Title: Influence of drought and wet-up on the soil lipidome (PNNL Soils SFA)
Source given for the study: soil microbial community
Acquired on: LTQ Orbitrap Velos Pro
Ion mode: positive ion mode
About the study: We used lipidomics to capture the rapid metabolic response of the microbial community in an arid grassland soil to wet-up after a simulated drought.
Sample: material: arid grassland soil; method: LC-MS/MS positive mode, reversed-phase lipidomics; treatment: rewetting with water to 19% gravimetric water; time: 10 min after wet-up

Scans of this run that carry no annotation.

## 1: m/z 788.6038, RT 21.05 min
183.9974	100
185.0004	28
185.9918	11
770.7123	3

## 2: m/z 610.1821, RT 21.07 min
147.0654	8
149.0446	10
221.0841	33
239.0944	6
266.9986	17
281.0505	23
285.0089	13
299.0611	10
326.9652	3
355.0694	100
400.9840	16
415.0360	10

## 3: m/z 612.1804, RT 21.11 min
147.0654	11
149.0445	14
221.0839	37
222.0842	9
223.0806	14
239.0942	7
266.9979	15
267.9990	5
268.9954	12
281.0504	21
282.0509	9
283.0474	17
285.0088	13
286.0091	5
287.0056	9
299.0603	7
300.0615	3
301.0574	4
328.9601	3
355.0691	63
356.0697	39
357.0670	100
400.9827	5
401.9819	5
402.9820	19
417.0342	11
420.9915	4

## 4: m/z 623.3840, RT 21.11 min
399.1342	3
455.1972	26
511.2595	100
567.3223	24
588.5527	4
623.3868	3

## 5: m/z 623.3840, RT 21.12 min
511.3251	12
567.3647	100
605.6359	5
606.6443	15

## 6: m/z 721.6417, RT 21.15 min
184.1335	3
352.4224	6
380.4638	100
381.4243	16
398.4388	6
440.5115	4
662.7672	4

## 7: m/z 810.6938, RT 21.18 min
184.0729	15
810.6942	100

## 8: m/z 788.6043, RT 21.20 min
184.0223	100
185.0068	30
186.0681	10
564.4406	5
770.7151	8

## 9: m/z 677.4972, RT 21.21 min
150.9938	100
536.6436	3
658.6595	9
659.6457	15

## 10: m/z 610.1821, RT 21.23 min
147.0652	10
149.0445	13
221.0839	39
239.0943	7
266.9984	25
281.0503	28
285.0088	21
299.0610	11
326.9649	5
355.0692	100
400.9838	19
415.0353	10
418.9947	4

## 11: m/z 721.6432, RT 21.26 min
380.3386	100
381.3382	17
398.3325	6
439.4206	21
440.4169	5
662.5845	4

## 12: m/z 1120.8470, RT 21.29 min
143.0700	2
1120.8455	100

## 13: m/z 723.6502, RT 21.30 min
116.0703	15
117.0736	3
265.2521	3
266.2556	2
380.3156	46
381.3185	56
382.3214	11
398.3263	2
399.3290	3
439.3889	9
440.3922	14
441.3949	3
723.6508	100

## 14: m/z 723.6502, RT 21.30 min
380.4211	37
381.4302	40
382.4218	4
398.3973	2
399.4185	2
440.5226	10
663.7809	3
723.6447	100

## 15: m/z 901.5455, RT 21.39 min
605.3085	70
623.3156	38
873.6347	21
883.0547	17
883.6606	100
884.5640	5

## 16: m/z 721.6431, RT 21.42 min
184.0663	3
366.3128	5
378.3324	4
380.3635	100
381.3651	20
398.3403	6
439.4398	23
662.7263	4
703.7770	3

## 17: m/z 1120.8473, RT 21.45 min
1120.0134	27
1120.9329	100

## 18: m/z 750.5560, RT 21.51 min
95.0871	14
103.1013	15
118.9130	18
153.8152	16
184.0731	88
198.8430	17
236.1502	27
256.8758	17
258.2745	18
373.0163	17
439.1621	18
448.1377	17
486.3816	52
488.3923	25
495.2487	44
498.3759	100
500.3940	78
512.8881	18
548.4650	16
551.3236	100
553.2984	17
595.2250	20
607.3867	59
727.9750	17

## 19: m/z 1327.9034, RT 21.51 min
439.2233	6
440.2064	8
495.3963	15
496.3349	24
497.4420	8
551.3684	18
552.3881	19
553.4704	12
607.4269	27
608.3954	33
609.4712	15
663.5109	58
664.4909	100
665.5055	47

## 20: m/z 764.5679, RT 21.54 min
184.0796	100
185.0073	34
186.1283	9
482.5425	6
500.4894	10
609.6052	8
746.7090	4

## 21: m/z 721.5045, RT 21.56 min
102.0387	5
116.0707	9
184.0730	50
231.1700	6
265.2521	7
293.7931	5
327.0594	6
361.1626	6
380.3152	100
439.3878	28
495.2318	15
506.7484	5
551.3080	8
552.3090	11
566.5203	10
586.8860	6

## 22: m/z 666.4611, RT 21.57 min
260.2386	6
261.2206	3
278.2455	6
296.2610	4
327.0550	4
383.1213	4
439.1844	4
440.2106	5
441.2071	10
442.2109	9
495.2303	10
496.2645	35
497.2711	100
498.2736	100
551.3035	4
552.3310	13
553.3340	59
554.3368	96
607.3667	4
609.3898	7
610.3979	29
648.5908	9

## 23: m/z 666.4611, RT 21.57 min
553.4405	10
554.3959	14
608.5544	4
609.5671	41
610.4260	100
611.0454	4
648.6611	15

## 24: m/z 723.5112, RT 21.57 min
116.0700	25
117.0736	5
366.3026	3
367.3054	5
380.3148	82
381.3180	100
382.3232	10
399.3278	6
439.3879	17
440.3913	21
441.3941	4
472.3913	5
486.4101	9
495.2386	15
551.3102	7
608.3845	6

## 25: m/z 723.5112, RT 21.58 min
367.2929	11
380.2695	81
381.2643	100
382.2960	16
411.4897	6
425.3015	6
439.4403	13
440.4529	24
441.4017	8
454.3976	5
470.5067	7
472.3840	15
486.5317	17
567.5782	7
662.7189	7
663.5621	18
664.5191	43
678.5215	6
686.8431	6
704.6832	32
705.6882	76
706.7258	11

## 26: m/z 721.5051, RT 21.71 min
116.0702	16
133.1046	5
165.1868	5
184.0728	84
185.0753	10
276.9655	5
352.2899	5
352.3119	5
355.6537	6
376.7329	6
377.7748	6
380.3153	100
439.3889	26
495.2342	19
504.6537	6
538.2458	7
551.3046	8
566.5200	32
607.3736	8
666.6514	5

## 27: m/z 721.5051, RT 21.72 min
184.0435	11
352.2068	4
366.3692	4
379.3685	3
380.3253	86
381.3049	5
398.3607	5
409.4468	3
439.4562	20
440.4647	4
565.7065	35
566.5739	100
579.6784	4
580.6674	10
581.3781	5
584.6969	3
619.5929	5
653.3809	7
662.4739	6
663.6904	6
665.5277	7
684.6717	3
685.7474	8
702.5546	9
703.6950	30

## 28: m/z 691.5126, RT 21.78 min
150.0622	12
151.0244	100
164.0639	7
523.5872	22
549.6241	4
550.6077	45
655.7003	3
672.7342	12
673.6480	24

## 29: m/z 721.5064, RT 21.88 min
380.2997	14
439.4380	4
579.5970	14
580.5565	100
581.2142	3
702.7669	6
703.6489	7

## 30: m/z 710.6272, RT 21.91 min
486.4936	17
487.6631	3
488.5056	100
489.4728	11
691.7181	4
692.7200	21

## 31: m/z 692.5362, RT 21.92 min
164.0927	14
165.0968	4
692.5356	100

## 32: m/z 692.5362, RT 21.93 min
164.0541	100
165.0272	28
674.6961	4

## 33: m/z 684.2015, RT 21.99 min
147.0654	10
149.0447	14
207.0320	11
221.0841	41
223.0633	6
225.0426	14
239.0945	7
266.9988	8
281.0505	18
285.0091	7
295.1024	5
299.0612	6
341.0173	100
355.0694	69
359.0278	40
400.9844	13
415.0363	3
429.0879	63
475.0028	6
489.0545	3
665.5896	10
666.5922	9

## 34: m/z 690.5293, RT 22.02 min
164.0302	100
165.0069	4
431.1603	3
432.0743	4
433.0757	10
434.1701	4
435.1316	4
549.5807	3
672.6945	5

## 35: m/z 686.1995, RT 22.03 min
147.0653	23
149.0446	28
207.0320	18
221.0840	57
222.0844	16
223.0795	19
225.0426	22
239.0946	10
266.9983	14
268.9956	8
281.0506	19
283.0474	12
285.0089	12
341.0171	86
342.0175	50
343.0150	100
355.0693	46
356.0699	28
357.0670	52
359.0277	37
360.0277	19
361.0253	37
400.9842	8
402.9819	17
429.0876	19
430.0886	15
431.0862	38
477.0015	8

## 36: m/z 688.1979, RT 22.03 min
147.0653	21
149.0443	22
209.0280	11
221.0836	32
222.0842	15
223.0800	30
225.0439	11
227.0388	10
268.9958	11
283.0473	15
341.0167	35
342.0171	31
343.0143	100
344.0146	41
345.0123	39
355.0690	16
356.0694	17
357.0663	54
358.0663	21
359.0615	21
360.0272	13
361.0250	41
362.0252	14
363.0224	17
402.9816	13
431.0862	28
432.0841	13
433.0838	23

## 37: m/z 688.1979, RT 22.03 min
341.0036	4
341.9650	6
342.9975	14
343.9823	6
344.9883	7
355.0147	6
356.0257	7
357.0565	19
358.0258	8
359.0237	9
429.0903	15
430.1147	24
431.0716	100
432.0732	56
433.0551	84
645.6165	6
669.6025	5
670.5537	4

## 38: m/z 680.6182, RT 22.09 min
95.0850	7
105.0695	5
109.1004	8
115.0862	6
119.0854	5
121.1004	6
131.0852	11
135.1159	5
145.1016	6
159.1165	5
231.2101	5
243.2103	13
250.2518	5
260.2365	55
261.2204	48
278.2469	80
279.2316	8
296.2573	43
314.2683	14
366.3658	4
384.3826	17
438.4541	4
468.4064	12
587.2900	4
626.5855	13
644.5964	23
662.6066	100
680.6086	64

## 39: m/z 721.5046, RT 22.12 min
184.1482	7
380.3345	73
381.4055	4
398.3111	4
405.3821	6
406.3890	6
407.3782	3
409.4504	7
425.4297	3
439.3589	21
565.6796	3
566.6387	8
579.6102	37
580.6114	100
581.6447	4
652.6905	3
653.5018	8
661.8923	4
662.7462	5
663.6655	5
665.6470	6
685.7833	11
702.7316	56
703.6529	68
704.6960	4

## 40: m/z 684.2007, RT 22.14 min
147.0654	13
149.0446	16
207.0320	13
221.0841	39
223.0631	5
225.0426	15
239.0946	7
266.9986	11
281.0505	17
285.0090	10
299.0611	7
341.0172	100
355.0694	53
359.0276	43
400.9840	14
429.0879	33
475.0024	5

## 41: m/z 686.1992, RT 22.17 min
147.0655	22
149.0445	31
207.0320	20
221.0839	51
222.0842	14
223.0791	17
225.0432	21
227.0392	7
239.0944	8
266.9989	14
281.0509	17
283.0469	12
285.0096	8
299.0618	10
341.0171	91
342.0173	52
343.0146	100
355.0693	47
356.0703	24
357.0670	52
359.0272	32
360.0278	23
361.0248	43
400.9822	8
402.9816	17
429.0856	17
430.0878	12
431.0863	38

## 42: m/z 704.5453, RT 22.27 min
164.0291	100
563.5907	38
685.7429	3
686.6605	7

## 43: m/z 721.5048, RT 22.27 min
184.0521	6
351.3857	4
380.3535	64
381.3445	13
398.3894	5
406.4580	7
407.4116	7
409.3895	13
423.4050	6
425.5135	4
439.4619	23
552.3406	4
565.6400	4
566.6222	7
579.5790	14
580.6060	98
581.2811	9
585.3958	8
653.3931	16
661.6876	5
662.7045	4
663.6616	5
684.6663	4
685.5941	7
694.0602	6
702.6665	63
703.6860	100
704.6597	16

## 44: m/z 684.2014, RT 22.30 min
147.0654	13
149.0446	17
207.0319	13
221.0840	39
223.0632	4
225.0425	14
239.0944	7
266.9985	11
281.0504	16
285.0088	9
299.0611	6
341.0171	100
355.0693	54
359.0276	40
400.9836	13
429.0878	31
475.0013	5
665.5964	4
666.6034	3

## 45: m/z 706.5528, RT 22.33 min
164.0564	100
165.0215	28
688.7186	5

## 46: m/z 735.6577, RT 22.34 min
104.1066	1
116.0703	5
184.0731	16
185.0768	2
265.2525	1
338.2685	1
366.2999	8
380.3155	21
381.3185	1
394.3309	4
398.3254	1
425.3729	2
439.3893	5
453.4037	1
735.6600	100

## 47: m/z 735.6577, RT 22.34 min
184.0389	48
185.0851	4
338.3265	6
366.3304	36
367.3032	3
380.3863	100
381.3778	7
394.3922	21
398.4606	5
425.4329	8
439.4564	26
453.5101	4
579.6723	4
580.6554	10
593.7342	4
594.6558	9
676.7024	7
716.7942	10
717.7522	24

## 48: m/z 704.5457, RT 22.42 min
164.0186	100
165.0960	3
563.5775	34
686.5975	5

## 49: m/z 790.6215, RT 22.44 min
184.0012	100
184.9889	18
186.0064	7
754.7765	3
772.7601	37

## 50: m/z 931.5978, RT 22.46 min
593.2766	52
621.2744	16
652.2877	41
653.2963	100
857.5554	4
931.5931	36

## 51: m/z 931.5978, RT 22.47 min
593.3794	25
652.5743	12
653.3785	100
654.3409	9
857.6502	13
871.6605	5
899.6005	15
